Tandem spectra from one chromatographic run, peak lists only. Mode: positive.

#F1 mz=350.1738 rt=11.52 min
30-100%: 124.113 136.053 350.173 | 5-30%: 138.050 | 0-5%: 81.071

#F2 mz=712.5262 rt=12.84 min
30-100%: 366.253 369.262 539.388 | 5-30%: 329.237

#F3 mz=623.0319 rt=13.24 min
30-100%: 131.086 337.024 393.973 540.009 623.033

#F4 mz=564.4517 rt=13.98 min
30-100%: 428.333 | 5-30%: 265.184 283.195 295.225 311.190 | 0-5%: 237.116 430.331

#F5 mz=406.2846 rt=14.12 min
30-100%: 131.002 406.283 | 5-30%: 95.085 223.049

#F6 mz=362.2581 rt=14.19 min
30-100%: 112.028 131.002 307.195 325.206 362.258 | 5-30%: 83.086 95.086 103.023 223.049 237.144

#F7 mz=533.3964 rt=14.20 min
30-100%: 112.029 307.195 362.258 533.396 | 5-30%: 131.002 200.126 223.049 237.143 325.206 | 0-5%: 81.071 95.086 121.034 149.133

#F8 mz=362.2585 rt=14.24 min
30-100%: 112.028 131.002 307.195 325.205 362.258 | 5-30%: 81.070 95.086 121.034 223.049 237.143

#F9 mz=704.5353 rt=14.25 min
30-100%: 362.259 365.267 | 5-30%: 237.144 533.396

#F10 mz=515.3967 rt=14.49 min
30-100%: 112.028 223.049 231.144 350.258 | 5-30%: 121.033 387.242 515.396 | 0-5%: 85.101

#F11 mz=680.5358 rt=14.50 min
30-100%: 231.143 350.258 353.266 | 5-30%: 112.028 515.396

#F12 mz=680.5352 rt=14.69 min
30-100%: 350.258 353.266 | 5-30%: 231.143 350.760 354.270 515.396

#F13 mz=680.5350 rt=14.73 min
30-100%: 350.258 353.266 | 5-30%: 231.143 515.395

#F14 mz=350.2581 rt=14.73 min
30-100%: 112.028 131.002 295.195 313.205 350.258 | 5-30%: 85.101 95.086

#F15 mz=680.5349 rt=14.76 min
30-100%: 350.258 353.266 | 5-30%: 231.143 515.396

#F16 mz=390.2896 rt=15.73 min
30-100%: 112.028 131.002 335.225 353.237 390.289 | 5-30%: 81.070 223.049

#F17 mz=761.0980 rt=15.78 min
30-100%: 393.298 | 5-30%: 390.290 575.443

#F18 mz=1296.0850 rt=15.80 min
30-100%: 659.288 660.292 | 5-30%: 637.307 977.939 1293.589 1294.100 | 0-5%: 975.459

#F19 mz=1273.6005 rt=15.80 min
30-100%: 581.243 637.306 638.309 1273.603

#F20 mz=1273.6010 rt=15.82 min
30-100%: 637.306 638.310 1273.604 | 5-30%: 581.243 639.312

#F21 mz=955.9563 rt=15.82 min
30-100%: 581.244 637.306 | 0-5%: 525.182

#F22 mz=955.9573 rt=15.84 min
30-100%: 581.244 637.306

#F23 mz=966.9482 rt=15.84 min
30-100%: 581.243 637.306 659.288 966.946 | 0-5%: 654.331

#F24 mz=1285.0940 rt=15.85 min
30-100%: 637.306 659.288 1273.601 | 5-30%: 581.244 966.948 1285.094 | 0-5%: 643.292

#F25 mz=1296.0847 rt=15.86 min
30-100%: 659.289 660.292 | 5-30%: 637.307 661.295 977.938 | 0-5%: 659.790

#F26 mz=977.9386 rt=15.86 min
30-100%: 659.288 660.292 977.938 | 5-30%: 637.306

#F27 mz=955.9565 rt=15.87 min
30-100%: 581.244 637.306 | 0-5%: 489.315

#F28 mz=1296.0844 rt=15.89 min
30-100%: 659.288 660.291 | 5-30%: 637.307 977.938 | 0-5%: 1293.602

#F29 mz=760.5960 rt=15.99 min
30-100%: 393.297 | 5-30%: 390.289 575.440

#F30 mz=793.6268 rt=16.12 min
30-100%: 81.018 221.175 250.178 408.308 | 5-30%: 136.073 150.088 178.121 266.173 294.168 362.303 | 0-5%: 108.042

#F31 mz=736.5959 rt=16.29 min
30-100%: 378.289 381.297 | 5-30%: 557.441 | 0-5%: 245.159

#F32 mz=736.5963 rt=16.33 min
30-100%: 378.290 381.297 | 5-30%: 557.442 | 0-5%: 245.159

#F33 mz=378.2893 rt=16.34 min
30-100%: 131.001 323.227 378.289 | 5-30%: 85.101

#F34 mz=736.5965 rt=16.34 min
30-100%: 378.290 381.298 | 5-30%: 557.442 | 0-5%: 245.159

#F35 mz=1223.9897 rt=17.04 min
30-100%: 423.323 823.655 | 5-30%: 441.334

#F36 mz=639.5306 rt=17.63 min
30-100%: 115.087 639.529 | 5-30%: 133.097 324.255 | 0-5%: 209.189

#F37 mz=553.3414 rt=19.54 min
30-100%: 553.342 | 5-30%: 441.216 497.280 | 0-5%: 223.065

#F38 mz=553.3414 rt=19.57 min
30-100%: 553.341 | 5-30%: 73.047 223.064 441.217 497.279

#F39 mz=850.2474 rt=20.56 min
30-100%: 223.064 281.051 355.070 371.100 445.121 | 5-30%: 73.046 149.045 207.033 266.999 285.009 299.061 341.017 359.028 815.208

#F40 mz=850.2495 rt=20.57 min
30-100%: 223.064 281.051 355.070 371.102 | 5-30%: 73.047 149.045 207.034 266.999 285.011 299.062 341.019 359.030 445.119 | 0-5%: 519.144

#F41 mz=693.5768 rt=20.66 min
30-100%: 115.087 693.576 | 5-30%: 70.065 378.301 | 0-5%: 159.077

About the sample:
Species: Burkholderia cenocepacia
Instrument: impact II
Preparation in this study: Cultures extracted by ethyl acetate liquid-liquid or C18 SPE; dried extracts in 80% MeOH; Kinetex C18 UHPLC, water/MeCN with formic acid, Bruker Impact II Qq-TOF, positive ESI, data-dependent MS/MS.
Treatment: vehicle (DMSO)
Time: 24 h
Extract: ethyl acetate liquid-liquid
Medium: SCFM2
Strain: K56-2
Title: Burkholderia trimethoprim SCFM2vsLB
Tags: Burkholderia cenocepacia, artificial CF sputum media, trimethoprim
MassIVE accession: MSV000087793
